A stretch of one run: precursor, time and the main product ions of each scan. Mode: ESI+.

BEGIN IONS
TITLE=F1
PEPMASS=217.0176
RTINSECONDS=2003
83.0464 68
89.0195 100
105.1382 141
111.0619 265
114.1391 106
129.1301 127
130.0078 99
155.1764 721
158.0445 120
161.1310 97
173.1406 576
175.1584 278
199.1903 999
END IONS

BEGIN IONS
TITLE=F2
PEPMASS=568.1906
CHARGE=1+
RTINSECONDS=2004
163.0517 31
355.2082 41
371.1856 372
483.1875 30
494.5816 21
507.5461 70
508.6120 64
510.6732 49
519.1598 999
521.2659 22
523.6957 35
533.5382 22
549.6410 107
550.5728 133
551.5597 113
END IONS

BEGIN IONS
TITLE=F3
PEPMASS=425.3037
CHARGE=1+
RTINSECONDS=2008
99.0267 28
125.1433 25
141.9022 39
151.0855 27
167.0788 41
239.2896 26
247.1611 28
257.2733 25
259.2487 43
267.2774 54
269.3033 53
279.3402 24
285.0162 60
301.3058 41
305.2599 23
313.3281 85
317.2703 26
323.3997 59
335.3779 179
339.1425 30
340.2401 47
341.2789 436
351.3165 34
363.4217 28
365.3850 31
366.8436 38
367.6892 34
369.2513 999
370.3534 74
379.4208 118
383.3537 38
389.4607 23
397.2733 75
407.4134 644
408.4582 319
409.2840 28
END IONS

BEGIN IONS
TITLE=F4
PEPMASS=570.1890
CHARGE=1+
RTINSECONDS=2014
195.0359 34
210.1095 26
270.1714 37
280.2000 43
297.2034 32
312.1424 30
343.2370 32
357.2848 30
371.1633 127
372.1767 67
373.1745 164
393.2589 31
435.7935 46
469.3896 26
479.4689 29
480.5440 74
492.3922 34
493.4539 26
494.4726 58
504.8716 33
507.5613 153
509.4721 133
511.4954 73
512.5171 33
513.6639 103
514.4220 40
520.2256 156
521.1500 999
534.4113 35
535.4235 54
541.4407 31
551.4589 179
552.4659 200
553.5042 246
554.3536 26
562.2772 61
END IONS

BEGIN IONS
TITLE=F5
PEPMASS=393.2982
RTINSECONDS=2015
96.9775 32
111.1005 34
113.1300 122
123.1573 48
127.0018 40
149.0099 32
150.0179 99
151.0660 158
163.1596 49
177.1723 37
209.1593 44
225.2620 32
231.2391 34
235.2006 38
245.2811 33
253.3109 45
262.2049 65
263.0808 34
280.3296 53
281.1732 255
282.2195 31
287.0521 46
291.3611 48
305.2891 46
308.1468 32
309.3317 39
319.3329 30
333.4085 75
335.3970 562
337.1782 36
350.1056 55
355.9062 44
357.4301 67
375.4131 999
376.3449 565
384.3028 44
END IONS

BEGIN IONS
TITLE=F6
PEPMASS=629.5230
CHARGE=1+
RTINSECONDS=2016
128.9533 9
340.0045 13
363.2739 19
388.2786 9
431.3363 216
452.9741 14
461.3334 29
475.3991 80
487.3973 26
500.4040 11
517.3965 389
543.4613 89
555.4606 11
556.4631 14
557.4745 14
573.4581 8
614.5005 25
629.5169 999
END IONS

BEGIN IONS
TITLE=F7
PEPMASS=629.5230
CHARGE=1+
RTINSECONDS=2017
363.1714 29
364.4014 59
431.3473 243
461.4307 44
475.3983 134
476.4886 87
487.5351 70
517.4336 999
518.4678 653
543.4675 140
556.5627 28
557.5673 22
573.4965 21
594.2390 79
599.6816 25
611.5783 41
612.4478 60
615.6237 30
END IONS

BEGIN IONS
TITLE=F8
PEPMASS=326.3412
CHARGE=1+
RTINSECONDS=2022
57.0250 31
97.0458 130
111.1245 34
118.0926 48
125.0088 112
136.1778 53
140.0561 33
153.1850 33
156.1588 73
165.1815 35
167.0608 37
171.1512 39
174.9730 36
176.9152 40
180.1060 72
183.1372 47
207.0804 32
208.1161 50
226.0994 34
233.2650 47
242.2428 87
246.1462 47
250.9810 544
253.1410 57
256.2211 119
263.2690 78
266.2018 50
267.3191 160
270.1940 137
273.2923 68
281.3347 55
290.3102 347
291.3300 223
295.2477 48
308.3126 999
309.3203 540
END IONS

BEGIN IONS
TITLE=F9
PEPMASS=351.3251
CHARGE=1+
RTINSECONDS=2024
95.0852 678
97.1009 445
109.1009 721
111.1167 340
113.0595 448
121.1013 121
123.0804 152
123.1167 782
137.0960 223
137.1324 999
141.0909 339
149.1322 162
151.1118 186
151.1479 361
155.1075 127
163.1487 139
165.1273 260
165.1637 286
179.1430 305
179.1795 286
183.1379 985
189.1638 138
193.1590 225
197.1538 219
207.1738 327
207.2113 126
221.1904 231
221.2264 153
225.1855 163
235.2053 171
249.2206 257
263.2370 153
305.3195 149
315.3039 216
333.3148 742
351.3221 914
END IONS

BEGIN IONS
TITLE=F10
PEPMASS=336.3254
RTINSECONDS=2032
95.0825 30
98.0810 26
149.0813 22
151.1044 30
156.0912 25
163.0665 50
168.1172 23
169.1079 31
193.0864 20
195.9769 39
209.2417 38
226.2694 44
234.2782 28
235.2132 52
238.1654 33
245.1976 24
252.1926 78
258.0544 23
266.2343 22
282.2522 32
291.2017 27
300.3636 25
301.2448 350
318.3694 143
319.2540 999
320.0011 23
END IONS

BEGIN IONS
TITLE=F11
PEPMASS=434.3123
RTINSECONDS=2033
107.0042 48
110.9648 87
139.0366 55
150.9671 84
188.1950 59
211.1946 46
263.1616 91
264.2004 63
266.2007 58
282.2330 50
296.2681 48
311.2574 83
312.6717 46
320.9929 165
322.2137 50
322.9463 525
323.8764 151
324.9821 128
348.9112 98
349.9480 48
353.2781 55
361.2513 51
371.0517 69
373.1535 79
374.4091 147
375.3874 115
376.3043 287
377.3399 165
379.4370 137
383.2561 84
389.4780 61
406.3099 146
407.0328 65
416.4373 999
417.3908 847
418.3294 128
END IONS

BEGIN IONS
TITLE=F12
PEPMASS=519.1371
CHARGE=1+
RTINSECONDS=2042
135.0194 26
281.0134 453
283.2647 25
299.0832 131
434.0827 35
435.0927 22
457.6641 33
459.4145 103
461.5647 40
477.5081 23
491.3885 25
500.8632 42
501.5669 272
503.0791 999
END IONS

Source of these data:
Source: Homo sapiens
Instrument: LTQ Orbitrap Velos
Preparation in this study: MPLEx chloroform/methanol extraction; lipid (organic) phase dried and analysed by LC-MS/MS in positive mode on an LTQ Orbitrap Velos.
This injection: time: 18 hours; treatment: MERS-CoV delta4b mutant infection; material: Calu-3 2B4 cells; method: lipidomics, positive mode
Project: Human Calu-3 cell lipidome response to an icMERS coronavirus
